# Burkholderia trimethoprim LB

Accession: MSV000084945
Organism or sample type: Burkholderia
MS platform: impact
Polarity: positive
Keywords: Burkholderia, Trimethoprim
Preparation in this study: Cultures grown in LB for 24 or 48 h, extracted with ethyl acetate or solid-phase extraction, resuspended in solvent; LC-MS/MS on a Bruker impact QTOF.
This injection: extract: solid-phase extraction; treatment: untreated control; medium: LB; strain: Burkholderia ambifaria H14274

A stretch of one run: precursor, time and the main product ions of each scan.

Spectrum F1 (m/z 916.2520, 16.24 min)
378.2894;100
378.7919;46
379.2919;13
557.4427;65
557.9442;50
558.4463;20
558.9475;5
559.4423;4
736.5972;5
737.0971;4

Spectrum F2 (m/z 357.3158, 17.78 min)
188.6492;48
197.6543;42
198.1550;26
206.6591;100
215.6641;24
357.3147;94

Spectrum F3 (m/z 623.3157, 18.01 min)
147.0201;5
147.1167;6
159.0810;9
175.0159;6
205.0414;5
215.1429;19
223.0515;100
224.0548;14
241.0631;15
271.2047;17
279.1145;52
280.1176;10
297.1254;9
335.1765;14
397.0581;7
453.1219;15
509.1837;16
510.1864;6
565.2444;25
566.2492;13
621.3079;79
623.3146;11

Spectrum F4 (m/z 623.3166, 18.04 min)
147.0209;6
147.1164;9
159.0813;7
175.0160;9
205.0421;5
215.1441;13
223.0524;100
224.0561;17
241.0635;16
271.2068;17
279.1146;52
280.1187;11
297.1260;10
321.0286;7
335.1770;16
397.0584;10
453.1218;20
509.1855;22
565.2473;34
566.2500;9
621.3090;85
623.3164;9

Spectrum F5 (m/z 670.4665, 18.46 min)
111.0433;4
119.0857;100
120.0895;8
625.4119;15
670.4667;29

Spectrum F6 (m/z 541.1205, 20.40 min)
200.9533;3
541.1212;100

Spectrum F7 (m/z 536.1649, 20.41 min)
73.0466;36
147.0658;56
148.0673;9
149.0451;40
167.0555;12
221.0849;9
223.0641;9
225.0446;12
281.0513;100
282.0527;29
299.0620;86
300.0636;26
326.9657;14
341.0191;8
344.9775;16
415.0367;9
503.1074;41
504.1086;20
505.1025;9
519.1395;21
520.1355;12
536.1654;27
